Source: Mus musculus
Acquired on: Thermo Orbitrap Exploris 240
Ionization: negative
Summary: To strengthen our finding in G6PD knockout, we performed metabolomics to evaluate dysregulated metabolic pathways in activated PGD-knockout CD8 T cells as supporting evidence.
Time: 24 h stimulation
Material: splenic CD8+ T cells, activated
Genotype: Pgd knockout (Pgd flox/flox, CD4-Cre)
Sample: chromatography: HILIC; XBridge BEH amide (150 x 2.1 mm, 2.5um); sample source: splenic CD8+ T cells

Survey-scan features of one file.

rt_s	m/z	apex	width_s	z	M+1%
636	340.018	3.4e4	7	-	-
636	334.082	3.3e4	7	-	-
637	94.981	7.2e5	10	-	-
637	217.108	6.4e4	15	-	-
637	146.082	3.7e4	16	-	-
639	198.075	8.6e4	20	-	-
639	278.014	3.5e4	32	-	-
641	233.103	7.5e4	21	-	-
641	202.049	6.2e4	15	-	-
641	217.993	5.0e4	18	-	-
641	127.077	4.7e4	16	-	-
647	114.936	5.3e4	20	-	-
647	236.953	4.9e4	24	-	-
649	172.958	4.2e5	19	-	-
649	194.906	3.5e5	21	-	-
649	188.940	1.4e5	16	-	-
649	204.971	7.3e4	17	-	-
649	154.948	7.2e4	19	-	-
649	228.932	5.4e4	14	-	-
649	204.913	4.9e4	16	-	-
649	195.906	4.8e4	21	-	-
649	100.986	3.5e4	22	-	-
649	173.958	3.4e4	19	1	13
650	196.994	1.6e5	20	-	-
650	181.010	6.6e4	18	-	-
650	176.984	3.8e4	24	-	-
653	236.879	3.3e4	36	-	-
655	113.025	4.5e5	4	-	-
655	217.039	3.5e5	4	-	-
655	71.014	3.2e5	4	-	-
655	265.083	1.8e5	8	1	11
655	134.865	1.7e5	27	-	-
655	173.082	1.7e5	9	1	6
656	125.900	3.9e5	30	-	-
656	103.031	6.9e4	4	-	-
657	94.981	7.1e5	21	-	-
657	217.048	3.7e5	5	-	-
657	115.031	3.1e5	5	-	-
657	145.042	2.8e5	5	-	-
657	163.052	2.3e5	5	-	-
657	73.021	9.6e4	5	-	-
659	72.993	2.8e5	6	-	-
659	278.981	6.7e4	19	-	-
660	255.063	9.0e4	28	-	-
660	142.996	5.3e4	21	-	-
660	203.054	5.0e4	12	-	-
660	285.045	4.4e4	10	-	-
661	135.030	6.6e5	8	-	-
661	145.042	4.2e5	3	-	-
661	253.057	3.1e5	17	-	-
661	153.017	2.6e5	50	-	-
661	182.066	1.5e5	6	-	-
661	189.077	1.3e5	10	1	9
661	271.067	9.8e4	27	-	-
661	149.945	9.1e4	37	-	-
661	283.030	7.1e4	16	-	-
661	315.093	5.2e4	21	-	-
661	255.072	3.6e4	24	-	-
661	370.139	3.4e4	10	-	-
662	115.031	6.1e5	4	-	-
662	103.031	2.8e5	7	-	-
662	371.135	1.4e5	10	1	15
662	223.020	6.5e4	27	-	-
662	263.075	3.9e4	17	-	-
663	123.902	5.6e5	56	-	-
663	368.123	3.9e5	12	1	14
663	147.947	2.1e5	49	-	-
663	171.139	1.6e5	297	-	-
663	181.078	1.5e5	7	-	-
663	463.092	4.0e4	15	-	-
663	143.024	3.6e4	19	-	-
664	72.993	3.5e5	5	-	-
664	112.986	3.2e5	36	-	-
664	85.029	2.9e5	8	-	-
664	133.042	1.4e5	8	-	-
664	151.052	6.5e4	7	-	-
664	145.062	4.9e4	12	-	-
664	325.125	3.9e4	12	-	-
664	245.028	3.6e4	41	-	-
665	376.073	2.4e5	22	1	15
665	91.004	5.2e4	20	-	-
666	103.031	4.4e5	5	-	-
666	296.135	2.2e5	25	1	15
666	157.123	9.9e4	251	-	-
666	181.075	6.0e4	15	-	-
666	136.863	5.7e4	29	-	-
667	215.026	4.2e4	14	-	-
669	73.021	6.9e5	9	1	3
669	308.099	1.3e5	27	-	-
670	123.902	6.1e5	29	-	-
670	132.868	2.8e5	40	-	-
670	201.038	2.6e5	38	1	9
670	323.074	1.8e5	14	1	16
670	214.833	8.5e4	35	-	-
670	101.022	4.9e4	6	-	-
670	363.140	4.6e4	21	-	-
671	215.026	1.8e5	6	-	-
671	215.042	6.7e4	7	-	-
671	259.130	6.6e4	14	-	-
671	145.051	6.4e4	14	-	-
671	96.970	6.3e4	5	-	-
671	116.973	6.0e4	6	-	-
671	155.024	5.4e4	43	-	-
671	103.040	3.8e4	11	-	-
672	245.043	4.2e5	12	1	8
672	298.142	6.0e4	21	-	-
672	277.033	6.0e4	34	-	-
672	225.796	5.6e4	38	-	-
672	185.155	4.6e4	293	-	-
672	310.106	3.9e4	34	-	-
673	162.049	4.6e5	11	-	-
673	97.021	7.5e4	23	-	-
673	163.061	6.2e4	22	-	-
673	203.045	3.9e4	33	-	-
675	114.056	4.8e5	4	-	-
675	133.042	4.0e5	10	-	-
675	121.042	3.8e5	11	-	-
675	385.114	3.5e4	24	-	-
675	328.107	3.4e4	31	-	-
676	151.052	2.0e5	10	-	-
676	323.087	8.5e4	30	-	-
676	161.050	7.8e4	22	-	-
676	281.070	5.8e4	42	-	-
676	143.039	5.5e4	16	-	-
676	301.052	5.0e4	49	-	-
676	156.912	4.3e4	5	-	-
677	125.024	4.9e5	25	-	-
677	73.029	3.3e5	13	1	11
677	115.040	2.6e5	46	-	-
677	83.014	2.4e5	29	-	-
677	381.100	2.4e5	37	-	-
677	227.690	2.4e5	9	-	-
677	241.092	1.3e5	19	-	-
677	367.110	1.2e5	20	-	-
677	360.128	9.8e4	23	-	-
677	271.095	9.2e4	21	-	-
677	119.032	7.8e4	11	-	-
677	171.027	5.1e4	32	-	-
677	127.001	3.9e4	34	-	-
677	270.091	3.9e4	9	-	-
677	201.077	3.9e4	16	-	-
677	158.939	3.4e4	29	-	-
679	363.131	7.5e5	21	1	10
679	145.014	6.1e5	4	-	-
679	225.062	5.2e5	24	1	10
679	299.098	4.4e5	20	1	12
679	75.009	1.2e5	37	-	-
679	290.088	7.6e4	10	-	-
679	133.014	6.4e4	43	-	-
679	194.013	5.9e4	11	-	-
679	182.064	5.8e4	18	-	-
679	180.054	5.6e4	14	-	-
679	117.019	5.1e4	30	-	-
679	419.140	5.0e4	23	-	-
679	322.084	4.4e4	23	-	-
679	99.009	3.8e4	23	-	-
679	457.096	3.4e4	26	-	-
680	441.122	1.2e5	29	-	-
680	115.077	8.4e4	243	-	-
680	107.035	8.2e4	27	-	-
680	337.055	5.0e4	36	-	-
680	177.041	4.5e4	10	-	-
680	330.040	4.3e4	30	-	-
680	89.781	3.4e4	16	-	-
681	179.051	6.8e5	17	1	8
681	179.063	3.0e5	20	-	-
681	179.067	1.0e5	10	-	-
681	113.022	8.7e4	23	-	-
681	134.866	7.2e4	24	-	-
681	243.088	5.7e4	18	-	-
681	114.936	5.6e4	8	-	-
681	361.109	4.3e4	16	-	-
681	213.186	4.3e4	278	-	-
681	262.063	4.1e4	32	-	-
683	150.049	3.2e5	27	1	6
683	227.693	3.1e5	7	-	-
683	269.088	2.9e5	20	-	-
683	183.067	2.2e5	22	-	-
683	227.068	1.6e5	20	-	-
683	87.045	1.4e5	38	-	-
683	127.031	9.9e4	23	-	-
683	227.202	9.5e4	291	-	-
683	320.056	6.6e4	52	-	-
683	116.973	5.1e4	12	-	-
683	81.035	4.1e4	28	-	-
683	347.058	3.4e4	12	-	-
683	203.093	3.4e4	19	-	-
684	362.128	6.6e5	24	-	-
684	179.061	6.1e5	25	-	-
684	202.079	5.0e5	20	1	15
684	95.014	4.3e5	25	1	5
684	383.107	1.3e5	36	-	-
684	97.029	1.1e5	27	-	-
684	175.025	8.9e4	10	-	-
684	205.053	7.7e4	22	-	-
684	177.041	7.2e4	18	-	-
684	443.128	6.3e4	29	-	-
684	223.046	6.0e4	24	-	-
684	143.108	5.4e4	263	-	-
684	115.029	5.4e4	20	-	-
684	203.087	3.6e4	18	-	-
686	179.052	6.6e5	11	-	-
686	242.052	3.9e5	32	-	-
686	261.059	3.4e5	35	-	-
686	321.080	3.1e5	31	-	-
686	370.114	2.0e5	14	-	-
686	86.033	1.2e5	26	-	-
686	244.059	1.1e5	26	-	-
686	239.086	9.4e4	11	-	-
686	263.066	9.2e4	35	-	-
686	239.070	8.3e4	21	-	-
686	161.051	6.4e4	14	-	-
686	548.179	5.1e4	11	-	-
686	143.039	4.1e4	10	-	-
686	382.103	3.3e4	34	-	-
686	89.781	3.2e4	10	-	-
687	113.027	6.7e4	17	-	-
687	551.182	6.1e4	15	-	-
687	121.039	5.4e4	18	-	-
687	243.049	4.2e4	30	-	-
687	267.091	4.0e4	186	-	-
688	368.114	4.4e5	14	-	-
688	547.169	3.0e5	14	1	15
688	371.117	2.7e5	14	-	-
688	549.175	2.3e5	15	-	-
688	89.026	1.9e5	11	-	-
688	156.991	1.3e5	42	-	-
688	175.061	1.0e5	14	-	-
688	114.936	6.3e4	23	-	-
688	641.091	5.1e4	38	1	34
688	89.029	3.6e4	25	-	-
690	181.059	2.6e5	18	-	-
690	227.693	2.1e5	10	-	-
690	205.072	1.4e5	29	-	-
690	71.015	7.9e4	13	-	-
690	164.056	7.8e4	8	-	-
690	179.070	3.8e4	8	-	-
693	159.066	5.8e4	18	-	-
693	403.082	3.5e4	26	-	-
694	90.028	4.9e5	7	-	-
694	195.051	3.6e5	10	-	-
694	165.040	1.9e5	17	1	11
694	193.035	1.8e5	24	-	-
694	196.059	1.5e5	18	-	-
694	546.172	8.5e4	14	-	-
695	295.067	6.0e4	9	-	-
695	240.100	4.7e4	17	-	-
695	325.077	3.7e4	15	-	-
695	173.046	3.5e4	13	-	-
697	87.009	6.1e5	7	-	-
697	123.902	5.5e5	11	-	-
697	218.033	3.2e5	6	-	-
697	217.046	1.0e5	4	-	-
697	249.920	8.9e4	9	-	-
697	116.973	8.6e4	4	-	-
697	96.970	6.3e4	7	-	-
697	136.863	5.9e4	10	-	-
697	237.015	3.5e4	4	-	-
700	94.981	6.1e5	13	-	-
700	175.047	5.8e5	8	1	3
700	132.042	5.6e5	8	-	-
700	99.045	2.4e5	10	1	4
700	238.093	1.9e5	18	-	-
700	278.982	7.1e4	14	-	-
700	89.035	5.4e4	8	-	-
701	257.051	9.0e4	7	-	-
703	187.061	3.8e4	17	-	-
705	94.981	4.8e5	9	-	-
705	194.906	2.9e5	9	-	-
705	290.089	2.7e5	19	1	10
707	157.051	5.1e4	15	-	-
707	163.025	4.6e4	16	-	-
709	113.025	1.9e5	11	-	-
709	196.994	1.8e5	11	-	-
709	188.940	1.1e5	9	-	-
710	123.902	3.7e5	9	-	-
710	129.020	9.6e4	13	-	-
712	218.067	4.4e4	9	-	-
714	259.013	3.9e4	9	-	-
718	302.046	4.3e4	12	-	-
720	145.051	4.4e4	16	-	-
722	116.929	2.0e5	30	-	-
724	196.994	1.9e5	16	-	-
724	188.940	1.7e5	23	-	-
724	204.971	1.1e5	36	-	-
724	181.010	1.0e5	39	-	-
724	270.943	5.6e4	32	-	-
724	204.913	5.4e4	32	-	-
724	246.981	4.8e4	37	-	-
724	294.904	3.3e4	26	-	-
726	172.958	6.3e5	29	-	-
726	195.051	4.0e5	6	-	-
726	228.932	7.6e4	30	-	-
726	173.958	5.8e4	35	1	13
726	232.979	4.3e4	39	-	-
726	174.955	3.7e4	37	-	-
728	232.925	5.4e4	37	-	-
730	195.906	1.0e5	54	-	-
732	194.906	7.5e5	30	-	-
732	196.054	6.9e5	5	-	-
732	125.900	3.6e5	14	-	-
732	112.986	3.1e5	7	-	-
732	154.948	1.2e5	34	-	-
732	100.986	4.3e4	41	-	-
734	116.929	3.3e5	11	-	-
734	179.056	3.0e5	40	-	-
734	99.006	2.6e5	67	-	-
734	75.009	5.2e4	9	-	-
734	95.980	3.8e4	49	-	-
735	123.902	5.7e5	23	-	-
735	277.054	2.0e5	14	1	9
735	195.046	1.8e5	12	1	5
735	131.035	1.8e5	12	-	-
735	195.045	1.6e5	10	1	6
735	72.993	1.2e5	27	-	-
735	322.997	7.4e4	12	-	-
735	227.691	6.0e4	29	-	-
735	257.026	5.5e4	12	-	-
735	369.015	5.2e4	12	-	-
735	195.043	5.0e4	26	1	19
735	87.045	5.0e4	38	-	-
735	176.984	4.1e4	59	-	-
735	359.056	4.0e4	12	-	-
735	195.041	3.8e4	12	-	-
735	138.971	3.5e4	9	-	-
737	217.033	3.8e5	14	1	6
737	129.020	2.5e5	38	1	5
737	119.017	2.4e5	100	-	-
737	413.090	2.0e5	10	1	14
737	299.036	1.9e5	12	1	8
737	299.025	1.5e5	36	-	-
737	177.040	1.2e5	38	1	7
737	202.079	1.1e5	21	1	15
737	76.970	1.0e5	38	-	-
737	391.108	1.0e5	10	-	-
737	114.936	9.4e4	38	-	-
737	395.011	7.4e4	18	-	-
737	435.072	6.8e4	10	-	-
737	399.094	4.6e4	10	-	-
737	159.030	4.5e4	21	-	-
737	377.001	4.0e4	27	-	-
737	294.976	3.5e4	14	-	-
737	321.018	3.4e4	12	-	-
737	298.029	3.4e4	35	-	-
739	117.019	7.5e5	12	-	-
739	73.030	4.2e5	12	-	-
739	195.046	1.7e5	5	1	6
739	188.057	1.5e5	12	1	7
739	117.929	3.3e4	34	-	-
740	308.099	2.2e5	18	1	12
740	236.953	1.2e5	72	-	-
740	195.056	9.6e4	22	-	-
740	272.883	8.6e4	42	-	-
740	192.912	3.4e4	51	-	-
742	112.986	3.1e5	186	-	-
742	359.123	7.1e4	17	1	21
742	189.077	5.3e4	17	-	-
742	190.016	3.9e4	19	-	-
744	215.033	4.9e5	7	-	-
744	125.900	4.8e5	6	-	-
744	208.935	4.7e5	7	-	-
744	253.010	2.4e5	7	-	-
744	134.895	2.2e5	7	-	-
744	210.932	1.8e5	7	-	-
744	250.982	1.6e5	7	-	-
744	217.030	1.5e5	10	-	-
744	96.970	1.3e5	7	-	-
744	217.039	1.1e5	8	-	-
744	136.892	6.1e4	7	-	-
745	123.902	5.4e5	11	-	-
745	295.043	4.4e5	24	1	10
745	117.024	3.5e4	12	-	-
747	118.051	5.1e5	4	-	-
747	108.013	2.7e5	18	-	-
747	221.004	1.0e5	9	-	-
747	335.060	9.3e4	10	-	-
747	211.082	6.1e4	20	-	-
747	244.965	5.0e4	15	-	-
747	317.025	4.9e4	20	-	-
747	326.053	4.3e4	17	-	-
747	248.021	3.6e4	10	-	-
748	99.009	4.6e5	12	1	3
748	216.945	1.4e5	9	-	-
748	139.001	1.0e5	12	-	-
748	227.692	7.6e4	22	-	-
748	257.028	6.4e4	7	-	-
748	357.040	5.4e4	9	-	-
748	416.119	4.8e4	9	-	-
748	199.022	3.9e4	9	-	-
748	281.978	3.7e4	18	-	-
750	208.935	6.1e4	7	-	-
750	270.060	3.9e4	10	-	-
751	88.040	7.1e5	9	-	-
751	123.902	7.0e5	30	-	-
751	147.030	6.1e5	7	-	-
751	334.070	6.3e4	6	-	-
751	298.094	5.9e4	11	1	14
751	285.095	4.8e4	9	-	-
753	196.073	1.2e5	11	1	7
753	178.051	9.4e4	13	-	-
